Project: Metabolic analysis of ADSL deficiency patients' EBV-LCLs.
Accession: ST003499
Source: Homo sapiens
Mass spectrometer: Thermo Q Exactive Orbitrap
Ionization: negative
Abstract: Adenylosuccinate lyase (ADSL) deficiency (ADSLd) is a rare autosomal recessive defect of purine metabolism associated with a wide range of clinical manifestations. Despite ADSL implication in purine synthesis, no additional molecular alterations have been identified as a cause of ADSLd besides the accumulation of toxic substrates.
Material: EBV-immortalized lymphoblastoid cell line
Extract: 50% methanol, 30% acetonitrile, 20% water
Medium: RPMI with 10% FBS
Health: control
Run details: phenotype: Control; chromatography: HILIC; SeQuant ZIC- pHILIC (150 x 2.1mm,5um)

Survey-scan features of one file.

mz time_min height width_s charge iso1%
197.082 1.64 1.7e5 14 - -
313.130 1.64 1.6e5 10 - -
315.145 1.64 1.6e5 14 - -
283.156 1.64 1.6e5 19 - -
172.098 1.64 1.6e5 5 - -
255.124 1.64 1.6e5 16 - -
283.119 1.64 1.6e5 15 - -
289.130 1.64 1.5e5 16 - -
225.077 1.64 1.5e5 8 - -
211.098 1.64 1.4e5 15 - -
301.166 1.64 1.3e5 6 - -
269.103 1.64 1.3e5 21 - -
287.150 1.64 1.3e5 8 - -
299.114 1.64 1.3e5 18 - -
267.124 1.64 1.3e5 10 - -
275.114 1.64 1.3e5 6 - -
201.113 1.64 1.2e5 15 - -
183.066 1.64 1.2e5 9 - -
229.145 1.64 1.2e5 18 - -
285.098 1.64 1.2e5 6 - -
211.061 1.64 1.2e5 10 - -
316.140 1.64 1.2e5 5 - -
199.007 1.64 1.2e5 9 - -
329.125 1.64 1.2e5 15 - -
297.135 1.64 1.2e5 19 - -
173.118 1.64 1.2e5 20 - -
225.113 1.64 1.1e5 15 - -
261.098 1.64 1.1e5 6 - -
198.077 1.64 1.1e5 6 - -
331.141 1.64 1.1e5 9 - -
145.087 1.64 1.0e5 11 - -
312.146 1.64 9.6e4 6 - -
281.103 1.64 9.2e4 9 - -
224.093 1.64 9.0e4 10 - -
136.048 1.64 8.7e4 6 - -
212.093 1.64 8.6e4 6 - -
153.056 1.64 8.4e4 23 - -
205.108 1.64 8.3e4 6 - -
155.035 1.64 8.0e4 11 - -
331.177 1.64 7.7e4 11 - -
343.140 1.64 6.4e4 5 - -
163.077 1.64 6.1e4 6 - -
188.093 1.66 6.4e5 10 - -
156.067 1.66 4.2e5 8 - -
187.061 1.66 4.0e5 14 - -
158.082 1.66 3.6e5 5 - -
231.087 1.66 3.1e5 8 - -
170.082 1.66 3.0e5 8 - -
229.072 1.66 2.2e5 18 - -
189.077 1.66 2.0e5 20 - -
217.072 1.66 1.8e5 6 - -
242.104 1.66 1.8e5 20 - -
310.130 1.66 1.6e5 8 - -
159.030 1.66 1.6e5 6 - -
311.114 1.66 1.5e5 11 - -
185.046 1.66 1.4e5 14 - -
217.119 1.66 1.4e5 5 - -
219.087 1.66 1.3e5 8 - -
240.088 1.66 1.2e5 19 - -
240.124 1.66 1.2e5 9 - -
173.082 1.66 1.1e5 13 - -
186.077 1.66 1.0e5 11 - -
203.056 1.66 1.0e5 9 - -
271.083 1.66 9.1e4 9 - -
169.051 1.66 8.4e4 9 - -
214.072 1.66 7.6e4 19 - -
315.109 1.66 7.5e4 14 - -
282.099 1.66 7.4e4 8 - -
249.098 1.66 7.2e4 13 - -
277.108 1.66 6.3e4 9 - -
140.072 1.68 5.7e5 23 - -
147.030 1.68 4.1e5 19 - -
247.082 1.68 2.7e5 8 - -
175.061 1.68 2.5e5 20 - -
161.046 1.68 2.5e5 23 - -
215.056 1.68 2.0e5 21 - -
207.087 1.68 1.5e5 9 - -
201.088 1.68 9.6e4 8 - -
141.056 1.68 9.4e4 32 - -
353.050 1.68 8.5e4 10 - -
172.062 1.68 7.9e4 23 - -
89.025 1.70 7.3e5 50 - -
165.019 1.70 6.9e5 58 - -
244.119 1.70 3.3e5 15 - -
99.926 1.70 2.3e5 25 - -
123.057 1.70 1.2e5 19 - -
191.083 1.72 1.5e5 8 - -
94.993 1.72 1.3e5 15 - -
118.051 1.72 1.3e5 21 - -
147.066 1.72 6.5e4 20 - -
164.035 1.74 2.5e5 30 - -
437.215 1.74 1.9e5 6 - -
146.082 1.74 9.2e4 10 - -
189.041 1.74 7.2e4 19 - -
111.009 1.74 6.8e4 19 - -
873.671 1.74 6.1e4 15 - -
90.971 1.76 5.0e5 24 - -
184.061 1.76 3.4e5 21 - -
281.099 1.76 3.3e5 9 - -
117.929 1.76 1.3e5 13 - -
174.077 1.76 1.3e5 14 - -
134.895 1.76 1.2e5 19 - -
84.991 1.76 6.5e4 15 - -
125.900 1.79 3.1e5 26 - -
193.072 1.79 2.9e5 19 - -
205.072 1.79 8.8e4 19 - -
105.936 1.81 3.8e5 23 - -
107.934 1.81 1.9e5 23 - -
127.897 1.81 1.6e5 36 - -
196.867 1.81 7.9e4 16 - -
143.916 1.83 7.7e5 18 - -
137.036 1.83 4.2e5 9 - -
144.916 1.83 9.7e4 14 - -
194.869 1.83 9.3e4 14 - -
212.835 1.83 6.1e4 11 - -
156.943 1.85 1.2e5 20 - -
72.009 1.85 6.5e4 30 - -
203.002 1.85 6.4e4 14 - -
190.072 1.87 1.5e5 16 - -
176.817 1.87 1.3e5 18 - -
125.900 1.89 2.5e5 10 - -
220.083 1.89 9.7e4 21 - -
95.980 1.91 3.5e5 60 - -
179.056 1.91 9.5e4 28 - -
172.991 1.91 9.3e4 24 - -
313.079 1.91 6.1e4 28 - -
80.012 1.93 4.0e5 55 - -
328.156 1.93 9.1e4 10 - -
556.326 1.93 6.9e4 20 - -
103.999 1.95 5.6e5 24 - -
329.249 1.95 7.2e4 29 - -
75.015 1.97 2.7e5 5 - -
74.991 1.97 1.9e5 5 - -
436.284 1.97 6.8e4 14 - -
584.358 1.97 6.6e4 23 - -
141.924 1.97 6.0e4 20 - -
102.056 1.99 7.2e5 34 - -
130.095 1.99 8.5e4 19 - -
242.176 1.99 7.8e4 19 - -
151.076 1.99 6.0e4 13 - -
125.900 2.02 2.2e5 6 - -
219.187 2.02 1.3e5 26 - -
166.040 2.02 8.6e4 30 - -
219.209 2.02 7.8e4 26 - -
76.988 2.02 7.8e4 19 - -
116.960 2.02 6.6e4 26 - -
98.949 2.04 2.4e5 10 - -
124.040 2.04 1.1e5 38 - -
174.056 2.04 6.7e4 17 - -
248.973 2.06 7.5e5 313 - -
271.228 2.06 6.2e4 7 - -
139.976 2.06 6.1e4 25 - -
235.122 2.06 5.9e4 11 - -
188.986 2.08 1.8e5 7 - -
330.172 2.08 8.8e4 16 - -
104.987 2.08 7.3e4 31 - -
298.047 2.08 6.3e4 12 - -
100.946 2.10 7.4e4 10 - -
89.043 2.10 6.4e4 20 - -
342.135 2.10 6.2e4 16 - -
307.167 2.12 2.4e5 51 - -
137.061 2.12 6.9e4 15 - -
325.156 2.12 6.9e4 14 - -
307.265 2.12 6.0e4 11 - -
75.027 2.14 1.7e5 25 - -
74.997 2.14 7.4e4 12 - -
75.014 2.16 3.4e5 10 - -
202.109 2.16 3.2e5 12 - -
109.030 2.16 9.4e4 10 - -
188.035 2.16 8.8e4 19 - -
105.038 2.16 8.1e4 14 - -
173.118 2.16 7.2e4 14 - -
105.936 2.18 4.5e5 11 - -
236.093 2.18 1.1e5 11 - -
75.019 2.18 8.1e4 9 - -
190.016 2.18 7.8e4 6 - -
163.077 2.18 7.0e4 14 - -
267.160 2.18 6.8e4 10 - -
163.113 2.18 6.6e4 24 - -
99.020 2.18 6.4e4 10 - -
254.104 2.18 6.2e4 12 - -
295.119 2.18 6.2e4 12 - -
108.996 2.20 5.5e5 16 - -
139.007 2.20 4.3e5 19 - -
125.900 2.20 3.4e5 16 - -
74.991 2.20 2.3e5 6 - -
207.012 2.20 1.7e5 22 - -
130.059 2.20 8.2e4 10 - -
209.082 2.20 6.6e4 20 - -
151.076 2.20 6.2e4 16 - -
75.002 2.22 4.7e5 10 - -
171.012 2.22 1.7e5 10 - -
137.024 2.22 1.2e5 19 - -
217.083 2.22 1.0e5 25 - -
96.960 2.22 7.3e4 12 - -
219.140 2.22 6.4e4 19 - -
105.936 2.24 6.4e5 16 - -
116.929 2.24 5.5e5 11 - -
194.869 2.24 2.9e5 27 - -
75.014 2.24 2.8e5 6 - -
196.867 2.24 2.7e5 46 - -
127.897 2.24 1.6e5 20 - -
134.865 2.24 1.5e5 20 - -
371.067 2.24 7.1e4 12 - -
114.902 2.24 6.8e4 20 - -
208.098 2.24 6.7e4 5 - -
205.832 2.26 1.9e5 11 - -
262.145 2.26 1.5e5 44 - -
173.957 2.26 1.4e5 29 - -
223.798 2.26 8.8e4 7 - -
82.030 2.26 7.6e4 7 - -
220.065 2.26 7.5e4 5 - -
192.067 2.29 4.3e5 9 - -
184.968 2.29 3.0e5 106 - -
231.088 2.29 1.7e5 11 - -
158.082 2.29 1.5e5 10 - -
162.903 2.29 1.4e5 6 - -
165.056 2.29 1.1e5 5 - -
108.022 2.29 9.7e4 80 - -
136.863 2.29 8.3e4 6 - -
136.040 2.29 7.2e4 9 - -
155.035 2.29 7.1e4 6 - -
169.051 2.29 6.9e4 11 - -
220.767 2.29 6.3e4 7 - -
195.103 2.29 6.2e4 16 - -
834.588 2.29 6.1e4 15 - -
170.997 2.31 5.4e5 51 - -
80.012 2.31 5.4e5 49 - -
178.051 2.31 4.5e5 10 - -
176.039 2.31 3.4e5 16 - -
353.049 2.31 2.8e5 14 - -
71.012 2.31 2.0e5 7 - -
203.834 2.31 1.8e5 15 - -
159.030 2.31 1.7e5 11 - -
115.001 2.31 1.7e5 30 - -
186.114 2.31 1.4e5 9 - -
124.002 2.31 1.2e5 27 - -
195.906 2.31 9.9e4 16 - -
244.906 2.31 8.5e4 10 - -
172.040 2.31 7.7e4 11 - -
115.051 2.31 6.6e4 9 - -
107.934 2.33 2.8e5 115 - -
334.897 2.33 2.5e5 16 - -
154.947 2.33 2.2e5 27 - -
400.868 2.33 1.7e5 16 - -
312.915 2.33 1.2e5 9 - -
219.167 2.33 1.0e5 11 - -
174.955 2.33 9.4e4 14 - -
204.913 2.33 8.8e4 6 - -
312.012 2.33 8.5e4 16 - -
233.103 2.33 6.5e4 14 - -
164.900 2.33 6.3e4 9 - -
194.906 2.35 6.8e5 21 - -
75.005 2.35 2.9e5 7 - -
232.925 2.35 1.4e5 7 - -
281.099 2.35 1.3e5 10 - -
186.974 2.35 1.0e5 14 - -
191.083 2.35 8.0e4 11 - -
176.976 2.35 6.7e4 5 - -
108.996 2.37 7.3e5 19 - -
75.015 2.37 5.4e5 6 - -
75.002 2.37 5.4e5 5 - -
228.932 2.37 5.3e5 26 - -
166.957 2.37 2.5e5 106 - -
140.978 2.37 1.2e5 53 - -
221.150 2.37 9.7e4 108 - -
268.925 2.37 7.0e4 25 - -
204.124 2.37 6.2e4 9 - -
116.929 2.39 7.9e5 16 - -
115.040 2.39 4.9e5 93 - -
75.002 2.39 4.5e5 12 - -
109.041 2.39 9.8e4 25 - -
146.966 2.39 6.6e4 12 - -
122.968 2.41 2.2e5 99 - -
235.954 2.41 6.3e4 4 - -
100.946 2.41 6.0e4 9 - -
294.904 2.43 2.3e5 16 - -
94.030 2.43 1.4e5 20 - -
206.950 2.43 1.4e5 94 - -
268.740 2.43 7.5e4 14 - -
94.038 2.45 3.2e5 382 - -
88.004 2.45 8.4e4 32 - -
315.058 2.45 7.1e4 49 - -
129.019 2.47 5.0e5 8 - -
190.016 2.47 9.2e4 47 - -
169.123 2.47 7.6e4 25 - -
261.113 2.47 7.4e4 19 - -
290.030 2.47 6.2e4 20 - -
199.007 2.49 2.2e5 29 - -
788.546 2.49 8.1e4 10 - -
339.904 2.49 7.8e4 5 - -
258.782 2.49 7.2e4 6 - -
93.009 2.51 3.8e5 99 - -
100.041 2.51 3.6e5 142 - -
164.083 2.51 1.9e5 16 - -
110.000 2.51 1.8e5 24 - -
337.907 2.51 1.6e5 10 - -
444.199 2.51 9.9e4 19 - -
793.545 2.51 9.6e4 10 - -
118.005 2.51 8.5e4 6 - -
154.942 2.51 8.2e4 17 - -
295.228 2.51 6.9e4 12 - -
141.067 2.54 5.2e5 11 - -
132.929 2.54 4.9e5 9 - -
116.935 2.54 4.9e5 9 - -
214.833 2.54 4.6e5 11 - -
212.835 2.54 3.9e5 15 - -
76.970 2.54 3.1e5 114 - -
152.072 2.54 2.7e5 9 - -
381.204 2.54 2.3e5 11 - -
764.565 2.54 1.9e5 11 1 38
216.831 2.54 1.7e5 10 - -
193.051 2.54 1.5e5 6 - -
110.025 2.54 1.5e5 20 - -
386.183 2.54 1.4e5 11 - -
330.172 2.54 1.2e5 15 - -
325.156 2.54 1.1e5 9 - -
305.176 2.54 1.1e5 11 - -
794.556 2.54 1.0e5 10 - -
163.113 2.54 7.8e4 10 - -
351.145 2.54 7.0e4 10 - -
213.114 2.54 6.4e4 10 - -
219.142 2.54 6.2e4 31 - -
241.073 2.56 7.0e5 6 - -
556.326 2.56 6.9e5 6 - -
157.051 2.56 6.7e5 6 - -
115.040 2.56 6.1e5 116 - -
436.284 2.56 5.5e5 5 1 23
238.109 2.56 5.1e5 36 - -
171.066 2.56 4.6e5 9 - -
584.358 2.56 4.5e5 4 - -
464.315 2.56 3.5e5 5 - -
213.078 2.56 3.4e5 9 - -
582.343 2.56 3.1e5 5 - -
165.056 2.56 2.9e5 7 - -
478.294 2.56 2.9e5 5 - -
159.030 2.56 2.7e5 7 - -
260.129 2.56 2.6e5 9 - -
223.109 2.56 2.3e5 6 - -
199.098 2.56 2.3e5 6 - -
227.093 2.56 2.2e5 10 - -
269.103 2.56 2.2e5 11 - -
240.144 2.56 2.1e5 37 - -
462.300 2.56 2.0e5 5 - -
397.199 2.56 1.8e5 5 - -
242.176 2.56 1.8e5 6 - -
113.061 2.56 1.8e5 35 - -
211.062 2.56 1.5e5 7 - -
225.077 2.56 1.5e5 9 - -
297.135 2.56 1.4e5 10 - -
255.088 2.56 1.4e5 9 - -
149.061 2.56 1.3e5 11 - -
152.986 2.56 1.3e5 10 - -
239.093 2.56 1.2e5 9 - -
197.082 2.56 1.2e5 7 - -
141.056 2.56 1.2e5 23 - -
269.140 2.56 1.2e5 9 - -
135.971 2.56 1.1e5 20 - -
209.082 2.56 1.1e5 9 - -
281.140 2.56 1.1e5 11 - -
167.071 2.56 1.1e5 16 - -
238.122 2.56 1.0e5 6 - -
253.108 2.56 9.8e4 12 - -
295.119 2.56 9.2e4 6 - -
92.026 2.56 8.2e4 36 - -
309.135 2.56 7.9e4 9 - -
254.104 2.56 7.6e4 7 - -
285.135 2.56 7.4e4 7 - -
257.140 2.56 6.8e4 6 - -
171.031 2.56 6.6e4 39 - -
198.865 2.56 6.5e4 21 - -
279.124 2.56 6.0e4 10 - -
117.056 2.58 8.1e5 5 - -
143.071 2.58 5.6e5 24 - -
158.082 2.58 4.8e5 7 - -
203.050 2.58 4.6e5 4 - -
199.061 2.58 4.6e5 5 - -
599.321 2.58 4.6e5 5 - -
123.057 2.58 4.4e5 7 - -
187.061 2.58 4.4e5 6 - -
188.093 2.58 4.3e5 7 - -
127.040 2.58 4.2e5 6 - -
143.035 2.58 4.1e5 6 - -
201.077 2.58 3.9e5 6 - -
245.103 2.58 3.8e5 5 - -
231.087 2.58 3.7e5 5 - -
227.140 2.58 3.7e5 4 - -
215.093 2.58 3.6e5 5 - -
226.552 2.58 3.5e5 5 - -
185.046 2.58 3.4e5 5 - -
227.104 2.58 3.3e5 4 - -
145.051 2.58 3.2e5 7 - -
233.103 2.58 3.2e5 4 - -
226.109 2.58 3.0e5 6 - -
170.082 2.58 2.9e5 7 - -
99.009 2.58 2.7e5 5 - -
144.067 2.58 2.6e5 7 - -
155.071 2.58 2.4e5 10 - -
159.066 2.58 2.3e5 14 - -
217.072 2.58 2.3e5 6 - -
